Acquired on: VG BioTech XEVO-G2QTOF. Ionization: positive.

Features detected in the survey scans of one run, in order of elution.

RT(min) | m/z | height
4.75 | 502.264 | 1.1e3
4.75 | 457.295 | 1.6e3
4.75 | 455.265 | 5.9e2
4.76 | 439.284 | 2.0e3
4.76 | 551.251 | 6.9e2
4.76 | 661.384 | 5.9e2
4.76 | 407.255 | 5.8e2
4.76 | 719.320 | 5.7e2
4.76 | 531.212 | 5.7e2
4.76 | 1151.545 | 1.5e3
4.76 | 425.303 | 1.3e3
4.76 | 784.379 | 1.2e3
4.76 | 533.231 | 6.7e2
4.76 | 517.319 | 6.4e2
4.76 | 723.356 | 1.8e3
4.76 | 367.126 | 7.5e2
4.76 | 458.203 | 7.0e2
4.76 | 531.203 | 5.9e2
4.77 | 1152.553 | 9.9e2
4.77 | 187.060 | 8.2e2
4.77 | 551.227 | 5.8e2
4.77 | 453.261 | 1.6e3
4.77 | 241.205 | 6.4e2
4.77 | 487.270 | 6.2e2
4.77 | 724.372 | 5.7e2
4.77 | 765.370 | 1.2e3
4.77 | 177.054 | 5.7e2
4.77 | 205.071 | 1.1e3
4.77 | 407.295 | 1.0e3
4.77 | 489.285 | 9.9e2
4.77 | 187.096 | 7.3e2
4.77 | 443.316 | 7.2e2
4.77 | 989.511 | 7.0e2
4.77 | 1225.612 | 5.6e2
4.77 | 604.257 | 5.6e2
4.78 | 592.295 | 1.0e3
4.78 | 127.039 | 8.3e2
4.78 | 607.365 | 8.2e2
4.78 | 570.247 | 6.2e2
4.78 | 471.276 | 1.7e3
4.78 | 443.309 | 7.7e2
4.78 | 453.265 | 1.3e3
4.78 | 151.075 | 7.1e2
4.78 | 609.298 | 5.6e2
4.78 | 1332.851 | 8.1e2
4.78 | 1333.842 | 7.3e2
4.78 | 1226.647 | 6.4e2
4.78 | 170.090 | 6.1e2
4.78 | 999.893 | 5.7e2
4.78 | 569.244 | 1.6e3
4.78 | 145.050 | 6.2e2
4.78 | 502.261 | 5.8e2
4.79 | 241.202 | 6.7e2
4.79 | 1333.858 | 7.7e2
4.79 | 737.344 | 6.1e2
4.79 | 1225.616 | 1.6e3
4.79 | 590.279 | 1.1e3
4.79 | 724.362 | 8.7e2
4.79 | 1151.562 | 7.8e2
4.79 | 1000.138 | 6.7e2
4.79 | 592.308 | 6.5e2
4.79 | 375.302 | 6.1e2
4.79 | 311.238 | 1.4e3
4.79 | 723.348 | 1.2e3
4.79 | 1333.516 | 1.1e3
4.79 | 555.369 | 8.0e2
4.79 | 621.365 | 7.5e2
4.79 | 609.290 | 7.2e2
4.79 | 999.879 | 6.6e2
4.79 | 592.394 | 6.1e2
4.80 | 405.276 | 1.4e3
4.80 | 314.257 | 1.4e3
4.80 | 256.214 | 1.2e3
4.80 | 572.267 | 8.2e2
4.80 | 955.464 | 7.5e2
4.80 | 801.428 | 7.1e2
4.80 | 540.372 | 6.9e2
4.80 | 429.336 | 6.4e2
4.80 | 502.265 | 6.2e2
4.80 | 460.312 | 1.4e3
4.80 | 1226.610 | 8.4e2
4.80 | 738.459 | 7.6e2
4.80 | 442.304 | 1.0e3
4.80 | 283.242 | 6.9e2
4.80 | 161.132 | 5.7e2
4.80 | 271.206 | 1.9e3
4.80 | 329.248 | 1.7e3
4.80 | 576.400 | 1.6e3
4.80 | 253.195 | 1.3e3
4.80 | 411.326 | 1.2e3
4.80 | 719.438 | 8.9e2
4.80 | 287.202 | 5.9e2
4.80 | 573.381 | 5.7e2
4.80 | 361.127 | 5.5e2
4.80 | 539.374 | 2.0e3
4.80 | 295.242 | 2.0e3
4.80 | 591.391 | 1.2e3
4.80 | 393.315 | 6.8e2
4.80 | 955.475 | 6.2e2
4.81 | 610.306 | 1.3e3
